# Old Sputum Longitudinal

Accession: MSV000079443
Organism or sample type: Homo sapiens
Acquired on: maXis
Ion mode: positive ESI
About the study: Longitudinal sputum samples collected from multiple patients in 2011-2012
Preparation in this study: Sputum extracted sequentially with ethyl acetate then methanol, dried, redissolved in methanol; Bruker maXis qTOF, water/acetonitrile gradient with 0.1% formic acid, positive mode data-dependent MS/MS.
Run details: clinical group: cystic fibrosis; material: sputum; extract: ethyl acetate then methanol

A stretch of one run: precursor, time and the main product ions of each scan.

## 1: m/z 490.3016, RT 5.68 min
> 104.1003, 659
> 128.9436, 129
> 132.1031, 154
> 139.1017, 134
> 146.9767, 154
> 147.9897, 124
> 151.0991, 152
> 161.2042, 127
> 184.0694, 482
> 217.9960, 119
> 233.0494, 117
> 243.0529, 122
> 245.1137, 181
> 267.1262, 154
> 281.1514, 117
> 285.2426, 271
> 285.3066, 124
> 295.0022, 112
> 303.0317, 112
> 331.2089, 132
> 387.2068, 157
> 431.2129, 999
> 432.2189, 224
> 438.4097, 127
> 444.2569, 112
> 445.2688, 119
> 468.2010, 154
> 476.3075, 199

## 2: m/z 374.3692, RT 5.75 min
> 92.9423, 214
> 109.0580, 357
> 119.0075, 321
> 157.0929, 328
> 163.0154, 286
> 177.0927, 300
> 199.1010, 364
> 205.8100, 293
> 221.9973, 385
> 254.9696, 257
> 255.2265, 571
> 268.2947, 293
> 270.2797, 264
> 271.2783, 278
> 274.1070, 328
> 289.1335, 371
> 310.7514, 164
> 312.2438, 257
> 312.3214, 999
> 313.3356, 371
> 314.3567, 150
> 317.1461, 471
> 324.2790, 250
> 352.9196, 293
> 356.3515, 335
> 357.3512, 207
> 364.2100, 264
> 372.3768, 314

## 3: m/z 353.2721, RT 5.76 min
> 93.0593, 638
> 103.1338, 264
> 112.9823, 736
> 121.0609, 999
> 122.9641, 444
> 151.0085, 541
> 155.0969, 819
> 155.1985, 805
> 180.0919, 278
> 184.0678, 347
> 185.0706, 666
> 200.1213, 541
> 217.0744, 527
> 226.8555, 721
> 265.2791, 458
> 269.0676, 333
> 281.9592, 347
> 284.9537, 985
> 290.9021, 389
> 313.2078, 597
> 328.2067, 583
> 338.3362, 597
> 338.8451, 208
> 351.1465, 583

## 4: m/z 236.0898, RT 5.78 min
> 113.0573, 686
> 119.0746, 565
> 121.0191, 484
> 135.0728, 626
> 136.0756, 999
> 144.9386, 494
> 151.1012, 444
> 157.0976, 474
> 165.0817, 373
> 167.0996, 464
> 169.0419, 232
> 170.0419, 444
> 172.0585, 575
> 178.1133, 484
> 178.9879, 656
> 181.0139, 474
> 181.0594, 686
> 183.0647, 363
> 185.0405, 525
> 199.0192, 394
> 204.0210, 222
> 211.1209, 484
> 215.0562, 535
> 218.1482, 121
> 219.0837, 605
> 234.1253, 646
> 234.1934, 706

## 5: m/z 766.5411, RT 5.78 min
> 215.1466, 118
> 290.0945, 96
> 316.3275, 98
> 337.0377, 106
> 342.8591, 118
> 350.2293, 112
> 352.3191, 154
> 360.2826, 108
> 388.3263, 120
> 437.0143, 123
> 437.1904, 999
> 438.1914, 457
> 451.2083, 118
> 451.2949, 108
> 451.7853, 98
> 453.1696, 172
> 456.3002, 106
> 480.7499, 150
> 496.2364, 96
> 531.2057, 93
> 566.9012, 114
> 575.2880, 112
> 582.2329, 112
> 583.1118, 93
> 587.7474, 108
> 591.6849, 104
> 602.4724, 93
> 654.1970, 93

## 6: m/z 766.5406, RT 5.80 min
> 184.0592, 59
> 187.1405, 74
> 249.1570, 66
> 349.2244, 59
> 351.1940, 79
> 352.1827, 75
> 352.3103, 188
> 356.3393, 64
> 400.4155, 62
> 425.2614, 86
> 427.1713, 78
> 437.1888, 999
> 438.1946, 173
> 439.1921, 129
> 441.2079, 62
> 451.1961, 97
> 453.1620, 156
> 455.1573, 66
> 502.9106, 59
> 503.3434, 77
> 522.8698, 74
> 542.3135, 86
> 595.2321, 60
> 610.3596, 90
> 614.8604, 59
> 646.3024, 74
> 705.4274, 63
> 713.7532, 60

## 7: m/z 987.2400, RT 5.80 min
> 104.0996, 232
> 215.1260, 159
> 226.9478, 175
> 246.1856, 179
> 358.1678, 999
> 382.2379, 269
> 432.2026, 175
> 436.2739, 204
> 437.1960, 167
> 438.1904, 151
> 466.2814, 192
> 522.3467, 159
> 523.3567, 163
> 542.3089, 220
> 544.3448, 155
> 574.3049, 135
> 576.3235, 228
> 579.1927, 135
> 600.9540, 179
> 619.8282, 175
> 655.2908, 216
> 660.2454, 139
> 670.4164, 175
> 748.7311, 175
> 757.5707, 269
> 788.9094, 196
> 845.2530, 135
> 865.5134, 204

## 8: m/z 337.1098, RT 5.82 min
> 125.0643, 280
> 136.9253, 331
> 137.0837, 172
> 150.0806, 382
> 152.1031, 337
> 158.1517, 115
> 178.8841, 242
> 186.0541, 388
> 195.0813, 808
> 196.0969, 369
> 200.9042, 83
> 201.0339, 305
> 213.0941, 210
> 221.1115, 299
> 224.1234, 999
> 225.1248, 350
> 227.0050, 331
> 258.1079, 280
> 276.7248, 140
> 279.9145, 274
> 290.9253, 235
> 295.2202, 331
> 299.0475, 235
> 299.1885, 312
> 304.2166, 382
> 317.1313, 267
> 318.1383, 331
> 335.1592, 388

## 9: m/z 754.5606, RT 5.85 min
> 129.0992, 411
> 181.0274, 362
> 303.1108, 313
> 312.2047, 349
> 337.1876, 313
> 337.2169, 294
> 338.1030, 460
> 338.2552, 288
> 339.1523, 349
> 339.2659, 349
> 370.1797, 392
> 388.2363, 313
> 390.2893, 349
> 418.9142, 294
> 437.1912, 968
> 438.1951, 999
> 439.1966, 319
> 441.2462, 313
> 442.2999, 288
> 451.2190, 288
> 453.1440, 331
> 506.7646, 386
> 568.8264, 392
> 573.4844, 282
> 576.5775, 288
> 635.5900, 337
> 697.4788, 276
> 698.4969, 276

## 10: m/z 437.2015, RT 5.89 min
> 69.0519, 160
> 98.9748, 292
> 104.0978, 198
> 141.0135, 224
> 141.1010, 281
> 149.0224, 235
> 155.0051, 224
> 184.0678, 160
> 185.0868, 201
> 201.1640, 160
> 224.1010, 175
> 231.2122, 239
> 251.8972, 163
> 254.9441, 224
> 256.9015, 171
> 266.2803, 999
> 267.1324, 171
> 267.2834, 372
> 268.2816, 160
> 279.2628, 220
> 282.2765, 247
> 284.2939, 547
> 317.1176, 175
> 357.2044, 175
> 361.2013, 160
> 374.3641, 213
> 380.2032, 179
> 408.1972, 186

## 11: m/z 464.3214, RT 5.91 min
> 99.8805, 165
> 121.0938, 179
> 165.1512, 179
> 177.0282, 197
> 180.1695, 165
> 194.0245, 236
> 236.2312, 186
> 239.0374, 226
> 240.0937, 204
> 275.0017, 358
> 277.3381, 186
> 287.6842, 175
> 292.2964, 999
> 293.3069, 175
> 294.3120, 612
> 296.3110, 175
> 310.2940, 354
> 310.3180, 222
> 312.3284, 365
> 313.2820, 183
> 327.2849, 172
> 337.1555, 161
> 351.0458, 326
> 352.0309, 186
> 379.8430, 197
> 392.2959, 211
> 406.2585, 186
> 407.1016, 265

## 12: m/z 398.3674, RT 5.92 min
> 102.0838, 569
> 123.0723, 476
> 149.0226, 685
> 159.0040, 639
> 160.9189, 488
> 163.1044, 569
> 168.0788, 628
> 192.0950, 755
> 243.1150, 511
> 254.1540, 442
> 290.9261, 488
> 292.2986, 604
> 301.1817, 755
> 308.8782, 685
> 311.2324, 569
> 313.0954, 453
> 317.1498, 511
> 335.1407, 709
> 335.1537, 476
> 336.3220, 941
> 337.3214, 546
> 338.3347, 953
> 340.3595, 604
> 352.1690, 709
> 353.1570, 732
> 359.2608, 569
> 379.3158, 488
> 396.3489, 999

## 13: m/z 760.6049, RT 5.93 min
> 125.9987, 204
> 184.0685, 999
> 185.0720, 200
> 186.0736, 204
> 331.2054, 232
> 343.1290, 200
> 347.1726, 227
> 353.1628, 204
> 359.1854, 263
> 412.2393, 236
> 419.3876, 204
> 433.2471, 236
> 437.1884, 354
> 437.2425, 195
> 438.1849, 213
> 451.1989, 241
> 474.7371, 286
> 482.2660, 200
> 489.2291, 236
> 492.2702, 245
> 577.5106, 241
> 582.6761, 268
> 620.2714, 195
> 667.4138, 191
> 690.7693, 200
> 698.4984, 191
> 701.2458, 286
> 725.9795, 204

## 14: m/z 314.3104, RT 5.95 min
> 99.0378, 360
> 100.0656, 109
> 105.0624, 469
> 106.0805, 251
> 127.0312, 639
> 128.1383, 353
> 136.9304, 306
> 137.0445, 272
> 154.9682, 299
> 155.0747, 238
> 166.0550, 292
> 177.0559, 272
> 183.0868, 353
> 210.9770, 374
> 214.9809, 380
> 230.2908, 129
> 247.0645, 150
> 255.2114, 333
> 258.0096, 340
> 261.0738, 190
> 269.0320, 279
> 288.1332, 367
> 296.2908, 999

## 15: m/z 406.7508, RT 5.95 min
> 104.0991, 690
> 121.0939, 592
> 123.1143, 629
> 149.0566, 617
> 181.1108, 555
> 197.9322, 715
> 198.1114, 580
> 209.1315, 604
> 240.1122, 641
> 266.1517, 604
> 268.1451, 752
> 277.1344, 937
> 286.1610, 653
> 295.1903, 592
> 297.1076, 604
> 316.1869, 567
> 319.1869, 567
> 323.1579, 567
> 331.2064, 567
> 332.2128, 592
> 343.1696, 530
> 353.1854, 629
> 354.1605, 999
> 365.2362, 900
> 367.1779, 666
> 382.1693, 715
> 390.1919, 604
> 404.2961, 555

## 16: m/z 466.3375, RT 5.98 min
> 98.9797, 144
> 112.1085, 141
> 146.9868, 136
> 174.2028, 144
> 202.0963, 173
> 205.1625, 136
> 240.0688, 159
> 287.0431, 162
> 292.2961, 699
> 293.2938, 156
> 294.2404, 144
> 294.3122, 999
> 294.3503, 159
> 295.3141, 315
> 310.3042, 294
> 311.3339, 136
> 312.3248, 502
> 321.0411, 130
> 325.2886, 240
> 385.0016, 173
> 392.2900, 323
> 403.2721, 147
> 407.1047, 144
> 421.2513, 136
> 443.3387, 141
> 463.3003, 228
> 464.3021, 347
> 464.3729, 156

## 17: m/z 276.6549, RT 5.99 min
> 100.9811, 362
> 104.0978, 251
> 112.9844, 337
> 118.9077, 276
> 136.8627, 325
> 144.9509, 282
> 149.0139, 331
> 151.1430, 392
> 157.0954, 282
> 176.9366, 257
> 183.0274, 282
> 184.0666, 478
> 192.9506, 306
> 210.9668, 502
> 218.0781, 282
> 221.0438, 313
> 224.1017, 270
> 226.0112, 264
> 228.9735, 999
> 236.9777, 270
> 239.2341, 331
> 240.0904, 619
> 253.1177, 288
> 257.2429, 270
> 264.9389, 313
> 265.1202, 257
> 273.0112, 313
> 274.2816, 588

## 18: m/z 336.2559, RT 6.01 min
> 99.0373, 176
> 109.0311, 128
> 136.1005, 121
> 147.0715, 164
> 160.8862, 58
> 164.0333, 58
> 180.1028, 128
> 185.9326, 82
> 190.0901, 146
> 194.0828, 146
> 210.9626, 121
> 219.1757, 131
> 224.1227, 999
> 225.1284, 134
> 234.1230, 106
> 239.9181, 149
> 241.2791, 76
> 268.9505, 106
> 313.2188, 131
> 334.2395, 76
> 336.2529, 261

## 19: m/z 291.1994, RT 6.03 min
> 74.9775, 89
> 104.1012, 70
> 112.9860, 120
> 118.9133, 117
> 122.9379, 86
> 136.9276, 77
> 140.0210, 83
> 141.0257, 74
> 141.9392, 100
> 147.0366, 79
> 154.9330, 87
> 159.1121, 72
> 162.9445, 74
> 164.9724, 77
> 166.0552, 82
> 172.9450, 70
> 184.0672, 180
> 198.9694, 84
> 203.1078, 80
> 210.9628, 96
> 217.1529, 133
> 219.1266, 89
> 233.1503, 260
> 246.2836, 83
> 249.1828, 999
> 250.1822, 117
> 251.1910, 76
> 259.1776, 72

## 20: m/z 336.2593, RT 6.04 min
> 110.0912, 95
> 122.0241, 194
> 125.0871, 206
> 134.0058, 83
> 135.8361, 182
> 145.0135, 159
> 151.0724, 163
> 152.1062, 119
> 154.0261, 75
> 154.9337, 182
> 163.0690, 194
> 177.0825, 230
> 184.0682, 270
> 191.1010, 143
> 194.0802, 194
> 195.0828, 218
> 196.0921, 194
> 219.1464, 182
> 224.1230, 999
> 225.1269, 194
> 275.2881, 119
> 287.8871, 186
> 292.9014, 71
> 296.3290, 163
> 310.8853, 178
> 313.2049, 155
> 319.1926, 190

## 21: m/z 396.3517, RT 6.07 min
> 101.0171, 745
> 104.0990, 894
> 111.1226, 880
> 116.8662, 850
> 130.9985, 671
> 138.9656, 820
> 154.9333, 864
> 155.0064, 715
> 161.9957, 701
> 164.0126, 686
> 166.0576, 835
> 179.0707, 999
> 186.1223, 701
> 202.0228, 850
> 233.1373, 805
> 243.1148, 715
> 292.1181, 656
> 295.1797, 701
> 299.2338, 775
> 311.1022, 701
> 315.0273, 894
> 330.8286, 850
> 331.2206, 775
> 353.2224, 820
> 354.1952, 835
> 355.0119, 656
> 361.1901, 760
> 386.3535, 835

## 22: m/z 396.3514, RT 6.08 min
> 77.9646, 563
> 136.0678, 620
> 136.8766, 850
> 144.0969, 551
> 181.0168, 574
> 182.9950, 529
> 183.9922, 758
> 184.0672, 712
> 189.0871, 529
> 190.0212, 482
> 202.1274, 517
> 215.0214, 597
> 261.9002, 712
> 268.9630, 597
> 313.1951, 655
> 314.0674, 506
> 316.9015, 770
> 321.2014, 540
> 322.3970, 632
> 323.8347, 494
> 331.2157, 574
> 332.2087, 597
> 332.2486, 517
> 338.3378, 999
> 339.2149, 666
> 343.0512, 620
> 364.1870, 563
> 380.1528, 506

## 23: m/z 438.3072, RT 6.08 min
> 104.1018, 92
> 118.9597, 101
> 142.0194, 190
> 155.0051, 121
> 156.0075, 105
> 176.0959, 105
> 189.0132, 103
> 190.2297, 101
> 236.9806, 110
> 242.0952, 112
> 246.9391, 90
> 247.2393, 99
> 256.1208, 105
> 266.2809, 999
> 267.2839, 591
> 284.2905, 269
> 296.9600, 121
> 303.1127, 157
> 310.9968, 94
> 331.2086, 229
> 337.2318, 112
> 340.3150, 121
> 354.1089, 103
> 357.1668, 103
> 364.2495, 99
> 370.7659, 105
> 420.2864, 128
> 436.1876, 96

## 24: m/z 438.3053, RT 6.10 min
> 100.9771, 89
> 136.9303, 132
> 155.0027, 101
> 163.0179, 135
> 167.0717, 96
> 172.8374, 74
> 199.7922, 74
> 200.0820, 81
> 241.2943, 83
> 242.1666, 78
> 252.9215, 74
> 264.0815, 80
> 264.2658, 74
> 266.2804, 999
> 267.2811, 338
> 267.3343, 98
> 268.2817, 94
> 275.1003, 98
> 285.3003, 108
> 303.1113, 87
> 312.0294, 103
> 321.1482, 92
> 332.1727, 80
> 336.2499, 78
> 339.2151, 83
> 364.2611, 155
> 365.2491, 80
> 417.7511, 81

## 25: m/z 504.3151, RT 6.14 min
> 104.0995, 317
> 120.9623, 186
> 124.9933, 206
> 146.9746, 179
> 162.9365, 182
> 181.0229, 260
> 184.0674, 405
> 194.9960, 331
> 233.0916, 199
> 236.1238, 203
> 303.0279, 165
> 313.2745, 196
> 339.2872, 260
> 340.2930, 240
> 363.2687, 165
> 367.3222, 165
> 371.6781, 257
> 387.2219, 169
> 401.1930, 182
> 443.2492, 182
> 444.3013, 182
> 445.2722, 196
> 446.2925, 169
> 449.2057, 246
> 459.2469, 324
> 461.2589, 999
> 462.2832, 182
> 501.2844, 172

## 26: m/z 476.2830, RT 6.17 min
> 61.0555, 168
> 95.0778, 151
> 117.0039, 128
> 123.1141, 154
> 136.9837, 128
> 173.0204, 148
> 176.9815, 128
> 184.0704, 131
> 223.0567, 143
> 269.1980, 146
> 280.0946, 177
> 293.1765, 151
> 313.2709, 322
> 314.2718, 131
> 315.2744, 163
> 338.9951, 151
> 339.2888, 271
> 349.1880, 140
> 353.2559, 131
> 353.2820, 163
> 415.2050, 163
> 415.2415, 214
> 433.2310, 999
> 434.2426, 248
> 443.2548, 151
> 448.3544, 157
> 471.2792, 151
> 473.3306, 131

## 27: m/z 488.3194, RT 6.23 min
> 98.9757, 299
> 146.9964, 252
> 156.0099, 299
> 176.9886, 494
> 210.9795, 324
> 227.0382, 252
> 246.9797, 237
> 251.1210, 258
> 259.2346, 252
> 289.1942, 268
> 297.2237, 330
> 307.3132, 278
> 313.2025, 340
> 313.2669, 304
> 315.2390, 247
> 317.8974, 319
> 318.3126, 422
> 320.3291, 999
> 322.1363, 324
> 336.1547, 304
> 338.3356, 247
> 391.0131, 314
> 427.2503, 319
> 443.2547, 376
> 445.2697, 474
> 446.2803, 242
> 447.2870, 469
> 480.3405, 268

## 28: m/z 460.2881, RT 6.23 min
> 104.1043, 378
> 120.0755, 359
> 155.0076, 346
> 158.1219, 327
> 209.7646, 333
> 230.1324, 570
> 244.0307, 403
> 262.1868, 365
> 267.2950, 314
> 276.1396, 346
> 286.1977, 314
> 287.0868, 307
> 292.2911, 519
> 297.0762, 378
> 301.2987, 384
> 304.0886, 314
> 308.2836, 320
> 313.2710, 352
> 331.2230, 359
> 337.2682, 333
> 339.2844, 371
> 341.0053, 410
> 342.2592, 999
> 343.2630, 346
> 385.1302, 314
> 399.8910, 435
> 400.0024, 307
> 417.2598, 371

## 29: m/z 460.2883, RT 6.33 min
> 120.9610, 176
> 145.9961, 216
> 156.1716, 115
> 174.0707, 202
> 176.9885, 326
> 210.9633, 174
> 228.1976, 112
> 230.1351, 677
> 231.1126, 110
> 231.1384, 176
> 267.2724, 101
> 286.1968, 728
> 287.1996, 191
> 288.2052, 105
> 290.1362, 103
> 292.2979, 161
> 310.3097, 150
> 342.2620, 999
> 343.2670, 456
> 345.8651, 105
> 356.3403, 110
> 360.0001, 112
> 364.9584, 103
> 399.2278, 178
> 417.2325, 827
> 420.1944, 103
> 421.1901, 115
> 458.3495, 150

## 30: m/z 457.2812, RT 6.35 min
> 77.9823, 66
> 104.0999, 65
> 124.1185, 58
> 136.0400, 55
> 145.9924, 67
> 164.8316, 73
> 176.9888, 72
> 182.0785, 60
> 196.1140, 61
> 230.1366, 106
> 230.2393, 60
> 258.0797, 76
> 286.1947, 310
> 299.1100, 65
> 315.1776, 64
> 321.0269, 77
> 342.2631, 313
> 343.1896, 66
> 343.2680, 117
> 344.1762, 66
> 346.2137, 61
> 399.0722, 72
> 399.2256, 161
> 412.8654, 57
> 417.0154, 58
> 417.2355, 999
> 441.0373, 67
> 457.2784, 91
